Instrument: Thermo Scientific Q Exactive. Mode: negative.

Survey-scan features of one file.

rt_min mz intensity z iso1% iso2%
9.81 121.029 2.3e6 - - -
9.81 126.905 1.6e6 - - -
9.92 268.122 2.6e6 - - -
9.92 250.111 9.1e5 1 11 -
9.92 136.863 4.7e5 - - -
9.95 130.087 4.8e8 1 7 -
9.95 226.075 2.8e6 1 7 3
9.95 212.090 2.4e6 1 8 -
9.95 169.098 1.9e6 1 7 -
9.95 131.084 1.6e6 1 8 -
9.95 132.867 1.6e6 - - -
9.95 261.182 1.3e6 1 12 -
9.95 288.076 1.3e6 1 11 -
9.95 283.164 1.2e6 1 10 -
9.95 179.038 1.0e6 - - -
9.95 134.864 9.6e5 - - -
9.95 272.099 5.0e5 1 10 15
9.97 125.899 1.3e6 - - -
9.97 134.866 6.6e5 - - -
9.99 134.047 4.8e5 - - -
10.02 130.135 1.3e6 - - -
10.02 114.936 1.1e6 1 3 -
10.09 115.040 4.3e5 - - -
10.13 126.905 1.4e6 - - -
10.13 130.040 1.3e6 - - -
10.23 148.043 2.0e7 1 5 5
10.25 230.047 4.9e5 1 7 5
10.42 126.905 1.1e6 - - -
10.52 126.905 1.1e6 - - -
10.66 126.905 1.0e6 - - -
10.69 105.989 4.9e5 - - -
10.96 180.066 3.2e7 1 10 1
10.96 146.966 4.0e6 - - -
10.96 383.122 7.3e5 1 18 -
10.96 265.044 5.3e5 1 9 -
10.98 262.069 8.6e5 1 11 -
11.10 128.035 6.3e5 1 6 -
11.12 156.991 4.4e5 - - -
11.12 203.023 4.3e5 - - -
11.22 217.003 9.7e6 1 7 1
11.22 201.025 3.0e6 - - -
11.27 174.992 1.1e6 - - -
11.29 116.111 5.7e5 - - -
11.31 298.160 7.7e6 1 7 1
11.31 196.061 4.7e6 1 11 1
11.31 361.156 2.1e6 1 6 2
11.31 174.104 8.1e5 1 6 -
11.31 297.157 6.4e5 - - -
11.31 259.057 5.3e5 - - -
11.31 254.170 4.5e5 - - -
11.34 199.969 4.6e6 1 3 8
11.34 124.007 1.5e6 - - -
11.34 144.030 5.3e5 - - -
11.36 357.109 2.6e6 1 18 -
11.36 400.111 1.7e6 1 16 10
11.36 125.899 1.2e6 - - -
11.38 116.071 2.5e8 1 0 -
11.38 117.075 1.4e7 1 2 -
11.38 125.900 1.8e6 - - -
11.38 316.116 1.5e6 1 5 -
11.38 127.897 6.8e5 - - -
11.41 293.176 1.8e6 1 18 -
11.41 114.936 1.3e6 1 4 -
11.41 198.074 1.2e6 1 9 -
11.41 212.059 5.4e5 - - -
11.41 136.891 5.2e5 - - -
11.41 255.233 4.9e5 - - -
11.43 134.894 1.5e6 - - -
11.43 179.038 6.8e5 - - -
11.50 116.112 1.3e6 - - -
11.50 116.934 5.3e5 - - -
11.50 208.934 4.3e5 - - -
11.57 235.953 6.4e5 - - -
11.60 83.025 7.7e5 - - -
11.60 194.906 6.9e5 - - -
11.60 172.958 4.9e5 - - -
11.67 73.029 4.5e5 - - -
11.74 284.144 8.1e5 1 5 -
11.84 247.068 1.5e6 - - -
11.86 184.995 9.9e5 - - -
11.86 89.024 7.8e5 - - -
11.86 221.157 5.3e5 - - -
11.88 76.039 4.3e5 - - -
11.91 248.071 1.8e7 - - -
11.91 222.046 1.4e6 - - -
11.91 302.155 1.0e6 - - -
11.91 72.993 4.5e5 - - -
11.93 223.050 1.8e7 - - -
11.93 244.974 1.1e6 - - -
11.93 220.947 6.0e5 - - -
11.95 135.048 4.3e5 - - -
11.98 221.158 5.6e5 - - -
11.98 110.045 4.5e5 - - -
11.98 94.038 4.3e5 - - -
12.00 220.049 4.6e6 - - -
12.00 185.156 3.1e6 - - -
12.00 92.062 1.1e6 - - -
12.00 89.024 9.8e5 1 9 2
12.00 76.039 6.2e5 - - -
12.00 327.100 6.2e5 - - -
